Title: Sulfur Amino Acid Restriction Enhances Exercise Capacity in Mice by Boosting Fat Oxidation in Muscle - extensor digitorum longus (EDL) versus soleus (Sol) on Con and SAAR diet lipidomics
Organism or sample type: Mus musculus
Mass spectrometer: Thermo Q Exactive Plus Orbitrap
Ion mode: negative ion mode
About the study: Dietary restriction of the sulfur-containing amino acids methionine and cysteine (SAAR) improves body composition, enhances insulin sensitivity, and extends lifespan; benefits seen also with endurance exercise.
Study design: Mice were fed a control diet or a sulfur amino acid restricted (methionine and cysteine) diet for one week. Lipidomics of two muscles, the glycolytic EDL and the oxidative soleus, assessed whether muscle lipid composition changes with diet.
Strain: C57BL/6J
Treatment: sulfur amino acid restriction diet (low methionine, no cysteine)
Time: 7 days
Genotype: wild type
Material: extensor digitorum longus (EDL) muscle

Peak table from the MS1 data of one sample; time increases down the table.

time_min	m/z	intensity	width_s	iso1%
13.75	880.569	1.5e5	6	-
13.75	509.294	1.3e5	10	-
13.75	701.585	1.3e5	7	-
13.78	863.789	4.8e5	15	-
13.78	817.321	3.2e5	15	50
13.78	837.304	2.5e5	10	-
13.78	726.508	1.9e5	10	-
13.78	983.873	1.6e5	7	-
13.78	648.601	1.5e5	10	-
13.78	967.880	1.4e5	6	-
13.78	839.778	1.2e5	15	-
13.80	817.305	2.3e5	15	-
13.80	816.838	1.7e5	17	-
13.80	846.566	1.5e5	11	-
13.80	824.521	1.3e5	10	-
13.80	249.149	1.3e5	18	-
13.80	909.559	1.2e5	14	83
13.82	744.498	1.1e6	19	50
13.82	800.524	3.7e5	17	-
13.82	607.565	3.6e5	14	50
13.82	815.846	3.0e5	18	-
13.82	593.441	2.7e5	19	48
13.82	680.629	2.6e5	15	-
13.82	750.509	2.4e5	19	73
13.82	806.535	2.0e5	8	-
13.82	786.301	1.6e5	25	-
13.85	767.543	4.1e5	19	-
13.85	922.577	3.4e5	25	-
13.85	841.356	3.4e5	15	54
13.85	341.270	2.5e5	14	-
13.85	839.817	1.8e5	17	-
13.85	834.566	1.8e5	14	-
13.85	535.400	1.2e5	10	-
13.87	839.794	3.0e5	14	-
13.89	824.559	7.0e5	12	42
13.89	902.592	6.0e5	18	57
13.89	699.728	4.7e5	14	-
13.89	647.597	3.0e5	35	-
13.89	693.639	2.5e5	15	65
13.89	437.341	2.0e5	10	-
13.91	830.570	7.5e5	10	58
13.91	761.813	7.3e5	10	-
13.91	766.539	5.6e5	19	-
13.91	513.489	4.3e5	12	43
13.91	489.356	3.5e5	11	-
13.91	848.543	3.3e5	17	52
13.91	692.323	3.0e5	12	-
13.91	705.642	2.7e5	19	50
13.91	912.554	2.5e5	10	-
13.91	765.195	2.4e5	22	-
13.91	696.497	2.3e5	15	69
13.91	619.568	2.0e5	12	-
13.91	720.657	1.9e5	14	-
13.91	923.583	1.6e5	21	-
13.91	745.528	1.5e5	8	-
13.91	646.483	1.5e5	12	48
13.91	567.498	1.3e5	10	-
13.91	617.455	1.3e5	14	-
13.94	742.539	1.1e6	18	35
13.94	732.497	9.6e5	18	54
13.94	997.866	5.1e5	15	73
13.94	327.233	4.7e5	57	-
13.94	830.534	4.7e5	11	73
13.94	700.622	4.1e5	32	-
13.94	665.611	2.9e5	18	24
13.94	763.834	2.4e5	14	-
13.94	503.371	2.0e5	7	-
13.94	497.359	1.9e5	7	-
13.94	503.410	1.7e5	8	-
13.94	793.693	1.5e5	11	-
13.94	298.156	1.3e5	7	-
13.96	763.203	8.7e5	10	-
13.96	797.603	5.9e5	26	53
13.96	991.493	3.2e5	12	49
13.96	752.274	3.2e5	12	-
13.96	421.405	3.1e5	11	-
13.96	728.648	2.2e5	11	-
13.96	752.581	1.5e5	12	-
13.96	481.462	1.5e5	7	-
13.96	689.647	1.3e5	15	-
13.98	813.596	9.3e5	36	42
13.98	720.496	7.7e5	19	-
13.98	722.585	5.7e5	37	-
13.98	825.502	4.8e5	11	-
13.98	577.555	4.4e5	14	-
13.98	597.327	3.2e5	12	-
13.98	754.665	3.1e5	11	-
13.98	223.028	2.9e5	12	-
13.98	803.608	2.4e5	18	-
13.98	756.554	2.3e5	7	-
13.98	598.333	2.2e5	7	-
13.98	716.300	2.2e5	10	-
13.98	765.612	2.2e5	15	-
13.98	453.394	2.1e5	15	-
13.98	533.385	2.1e5	10	-
13.98	340.203	1.8e5	8	-
13.98	751.578	1.7e5	12	-
13.98	465.431	1.7e5	19	-
13.98	777.695	1.4e5	30	-
13.98	868.411	1.3e5	11	-
14.01	751.697	6.7e5	15	72
14.01	533.421	6.7e5	10	37
14.01	948.594	4.6e5	15	49
14.01	601.428	3.4e5	15	49
14.01	768.556	2.1e5	12	-
14.01	594.510	2.1e5	17	-
14.01	862.429	2.0e5	7	-
14.01	815.337	1.7e5	6	-
14.01	328.236	1.3e5	10	-
14.01	717.575	1.2e5	11	-
14.01	665.967	1.1e5	19	-
14.03	844.512	1.2e6	14	47
14.03	748.616	7.6e5	24	62
14.03	709.430	5.6e5	12	-
14.03	745.408	5.1e5	8	51
14.03	615.441	4.9e5	25	41
14.03	710.434	4.2e5	7	-
14.03	593.588	2.4e5	17	-
14.03	715.569	2.0e5	15	-
14.03	717.513	1.9e5	10	-
14.03	439.358	1.5e5	10	-
14.03	716.575	1.5e5	17	-
14.03	353.200	1.4e5	12	-
14.05	952.582	6.1e5	12	50
14.05	459.327	5.8e5	36	35
14.05	501.416	4.0e5	11	35
14.05	870.600	3.9e5	18	-
14.05	721.500	3.8e5	22	-
14.05	852.578	3.1e5	10	-
14.05	888.617	2.6e5	14	70
14.05	826.508	1.5e5	7	-
14.05	677.984	1.4e5	12	-
14.05	717.569	1.3e5	7	-
14.08	676.279	1.1e6	19	32
14.08	748.328	9.0e5	11	35
14.08	476.275	8.5e5	12	26
14.08	456.269	3.5e5	10	-
14.08	396.392	2.2e5	30	-
14.08	773.519	2.2e5	6	-
14.08	560.278	1.8e5	7	-
14.10	704.299	1.1e6	10	27
14.10	845.597	8.0e5	21	18
14.10	496.282	7.7e5	11	33
14.10	456.086	6.0e5	12	31
14.10	561.525	4.6e5	10	54
14.10	556.302	3.2e5	7	-
14.10	405.036	3.1e5	8	-
14.10	540.270	2.5e5	11	-
14.10	872.625	2.3e5	14	-
14.10	445.368	1.8e5	18	-
14.10	696.631	1.8e5	28	-
14.10	896.540	1.7e5	7	-
14.10	236.003	1.5e5	7	-
14.10	805.689	1.4e5	21	-
14.10	673.616	1.2e5	15	-
14.12	778.560	3.9e5	14	56
14.12	637.469	2.8e5	6	-
14.12	791.851	2.4e5	14	-
14.12	924.594	2.3e5	15	-
14.12	536.294	2.0e5	10	-
14.12	397.368	2.0e5	18	-
14.12	757.645	2.0e5	28	64
14.12	700.727	1.9e5	18	-
14.12	612.522	1.9e5	12	-
14.12	588.477	1.1e5	8	-
14.15	862.539	9.6e5	11	49
14.15	768.531	4.1e5	15	49
14.15	567.512	2.6e5	12	37
14.15	856.546	1.6e5	11	-
14.15	721.644	1.4e5	24	-
14.17	718.537	5.7e5	15	30
14.17	874.580	5.3e5	14	-
14.17	852.518	1.8e5	10	-
14.17	735.651	1.8e5	28	-
14.17	479.446	1.7e5	12	-
14.17	655.420	1.5e5	4	-
14.17	493.263	1.5e5	8	-
14.17	273.135	1.5e5	10	-
14.17	493.462	1.2e5	14	-
14.17	581.514	1.2e5	10	-
14.17	702.508	1.2e5	10	-
14.19	870.527	9.5e5	14	60
14.19	718.539	3.5e5	17	48
14.19	787.658	3.2e5	24	-
14.19	501.394	2.3e5	12	-
14.19	561.416	2.3e5	10	-
14.19	757.610	2.2e5	32	-
14.19	930.580	2.1e5	14	-
14.21	577.448	5.4e5	11	37
14.21	790.231	4.1e5	11	-
14.21	687.544	4.0e5	19	55
14.21	553.283	3.8e5	10	33
14.21	439.379	3.8e5	22	28
14.21	395.353	3.4e5	10	-
14.21	851.522	1.8e5	7	-
14.21	747.687	1.4e5	10	-
14.21	680.630	1.3e5	32	-
14.21	689.647	1.2e5	17	-
14.24	661.614	7.5e5	15	51
14.24	395.389	6.7e5	61	-
